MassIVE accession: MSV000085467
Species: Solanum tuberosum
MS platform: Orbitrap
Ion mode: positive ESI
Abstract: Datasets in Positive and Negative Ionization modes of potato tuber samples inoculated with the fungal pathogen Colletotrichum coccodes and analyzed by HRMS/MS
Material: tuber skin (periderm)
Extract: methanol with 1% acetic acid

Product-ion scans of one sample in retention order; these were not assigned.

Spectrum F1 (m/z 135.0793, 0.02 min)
135.0792 62
94.0531 76
93.0453 100
84.0325 12
83.0247 4

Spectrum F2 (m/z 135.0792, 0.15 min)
135.0792 63
94.0531 82
93.0453 100
84.0325 13
83.0247 3

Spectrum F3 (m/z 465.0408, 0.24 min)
419.0349 12
381.0791 100
166.9506 4
136.9406 8
122.9249 17
75.9972 3

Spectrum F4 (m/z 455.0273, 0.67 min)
409.0213 23
363.0152 5
330.9902 8
326.9933 4
302.9948 5
276.9766 5
252.9794 25
234.9689 14
164.0429 7
163.0392 100
145.0286 14
135.0444 9

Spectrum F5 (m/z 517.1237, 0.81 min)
517.1226 4
471.1174 100
357.0855 38
339.0751 34
279.0536 5
237.0479 3
237.0257 27
219.0179 12
213.0434 7
195.0330 4
177.0073 8
163.0391 10
158.9963 5
116.9858 3
98.9758 8

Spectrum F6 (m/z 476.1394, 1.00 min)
325.0953 6
235.2039 5
223.1154 9
163.0390 100
85.0291 14

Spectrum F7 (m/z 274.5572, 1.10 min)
271.0573 42
263.0472 41
254.0425 36
250.9379 53
245.0408 32
228.8064 31
215.0701 37
149.0229 43
127.0388 38
107.0494 35
106.0722 38
98.9759 53
97.0286 100
85.0289 80
69.0343 34

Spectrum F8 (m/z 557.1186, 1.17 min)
494.4359 7
469.0983 8
451.0929 100
431.3521 7
427.0933 15
409.0804 70
367.0728 10
362.0376 7
356.8497 6
349.0612 12
344.2103 6
331.0484 11
321.0648 37
303.0562 11
281.0356 9
257.0338 58
239.0236 56
221.0330 13
203.0235 44
185.0123 12
175.0278 14
157.0178 12
155.1792 7
146.9972 7
91.9633 7
84.9601 8
77.0108 7

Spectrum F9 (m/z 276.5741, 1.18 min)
263.0441 4
253.8819 4
245.0341 10
221.0341 4
203.0237 17
185.0134 6
177.0073 3
149.0127 7
148.0479 9
147.0446 100
143.0022 4
131.0020 8
128.9867 4
119.0499 19
112.9916 3
107.0500 4
98.9763 8
91.0551 7
83.0501 12

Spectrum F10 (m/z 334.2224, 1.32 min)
334.2221 42
215.1275 100
125.0964 10
97.1015 14
74.9858 4

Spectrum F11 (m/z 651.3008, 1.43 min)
651.2989 100
511.1010 2
499.2526 11
369.1410 5
363.2010 3
329.1469 35
327.9983 2
327.1325 5
260.7901 2
240.2893 2
180.0865 2
153.0998 3
122.0575 9
109.0503 2
108.0425 3
95.0345 2

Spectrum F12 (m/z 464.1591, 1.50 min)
163.0755 54
131.0494 100
103.0547 11
